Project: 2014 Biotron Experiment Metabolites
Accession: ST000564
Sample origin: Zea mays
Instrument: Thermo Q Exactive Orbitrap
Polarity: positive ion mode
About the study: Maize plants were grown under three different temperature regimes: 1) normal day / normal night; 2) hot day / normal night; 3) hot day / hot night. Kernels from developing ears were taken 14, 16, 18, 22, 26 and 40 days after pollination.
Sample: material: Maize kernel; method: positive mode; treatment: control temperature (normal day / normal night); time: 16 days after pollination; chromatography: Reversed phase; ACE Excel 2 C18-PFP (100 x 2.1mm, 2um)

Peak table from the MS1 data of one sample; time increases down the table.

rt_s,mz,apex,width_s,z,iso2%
772,147.0654,1.3e5,6,-,-
772,129.0548,1.3e5,7,-,-
772,227.0808,1.3e5,6,-,-
772,133.0652,1.2e5,5,-,-
772,107.0858,1.1e5,6,-,-
772,522.2825,1.0e5,6,1,-
772,641.7896,1.0e5,2,-,-
772,442.1737,9.8e4,4,2,-
772,462.2483,8.5e4,5,-,-
772,256.5831,8.3e4,6,-,-
772,374.1748,7.4e4,3,-,-
772,183.0870,7.2e4,35,-,-
772,112.0378,6.7e4,5,-,-
772,85.0678,5.9e4,6,-,-
773,74.0610,2.3e5,198,-,-
773,228.6121,6.4e4,6,-,-
773,277.1153,5.5e4,6,-,-
773,83.0409,2.3e5,6,-,-
773,476.2650,2.1e5,6,1,-
773,447.2582,1.2e5,7,-,-
773,186.1853,1.0e5,9,-,-
773,278.0937,6.7e4,6,-,-
773,120.0259,5.2e4,6,-,-
773,235.0693,5.2e4,6,-,-
773,483.2485,4.8e4,7,-,-
774,299.2577,3.1e5,6,1,-
774,281.2479,2.2e5,5,1,-
774,317.2697,7.1e4,4,-,-
774,84.0668,5.2e4,10,-,-
774,208.6007,5.1e4,6,-,-
775,219.1385,1.4e5,6,2,-
775,269.2114,1.2e5,7,-,-
775,219.1743,8.0e4,4,-,-
775,102.0632,5.4e4,3,-,-
776,314.2704,1.6e5,5,1,-
776,455.1686,1.5e5,10,1,-
776,336.2521,1.1e5,6,-,-
776,288.9222,5.7e4,15,-,-
776,217.1225,4.8e4,4,-,-
777,88.0764,5.5e5,48,-,-
777,318.3012,3.8e5,6,1,-
777,312.2535,1.5e5,6,1,-
777,271.1467,7.7e4,38,-,-
778,89.5074,4.0e5,20,-,-
778,83.0561,1.4e5,9,-,-
778,143.0607,6.2e4,24,-,-
778,73.5325,8.2e4,25,-,-
779,130.5097,7.7e4,20,-,-
779,102.0086,7.6e4,16,-,-
779,123.5513,6.3e4,17,-,-
779,227.2008,5.6e4,7,-,-
780,500.2757,1.7e5,4,1,-
780,258.6244,1.3e5,4,-,-
780,494.3269,8.7e4,10,1,-
781,554.2727,8.2e4,11,-,-
781,355.2860,3.1e5,6,1,-
781,84.0582,1.9e5,3,-,-
781,701.3701,1.4e5,5,1,-
781,263.2378,1.1e5,7,-,-
781,696.4193,9.6e4,4,-,-
781,359.1729,9.4e4,4,2,-
781,251.1642,7.4e4,6,-,-
782,231.1597,9.0e4,5,-,-
782,299.2215,5.3e4,5,-,-
784,337.2753,2.7e5,6,1,-
784,299.2582,4.9e5,5,1,-
784,281.2485,2.1e5,5,1,-
784,317.2704,1.4e5,5,-,-
784,171.1005,8.6e4,25,-,-
784,142.9487,6.2e4,54,-,-
784,265.1809,5.9e4,7,-,-
785,219.1391,2.3e5,5,2,-
785,335.2205,1.8e5,8,1,-
785,185.1544,6.1e4,24,-,-
785,390.2995,5.8e4,10,-,-
785,234.1625,5.6e4,5,-,-
786,255.1956,5.2e4,5,-,-
787,220.9347,7.0e4,27,-,-
787,215.1649,5.8e4,5,-,-
787,130.0981,5.4e4,12,-,-
788,310.2387,6.4e4,9,-,-
789,258.2442,6.1e4,5,-,-
789,500.2760,5.7e5,5,1,-
789,258.6245,4.2e5,5,2,-
789,90.5075,1.1e5,7,-,-
789,266.6100,1.0e5,5,-,-
789,522.2589,7.9e4,5,-,-
790,279.1374,2.1e5,5,-,-
790,531.2731,1.5e5,7,-,-
790,205.1590,1.0e5,29,-,-
790,259.1918,6.7e4,5,-,-
791,509.2897,2.0e5,7,1,-
791,491.2769,1.0e5,6,1,-
791,274.1211,5.7e4,7,-,-
791,307.1892,4.8e4,18,-,-
792,332.2207,1.2e5,10,1,-
793,84.0584,1.8e5,10,-,-
793,197.1904,9.0e4,13,-,-
793,179.1068,7.0e4,8,-,-
793,799.5314,6.8e4,52,-,-
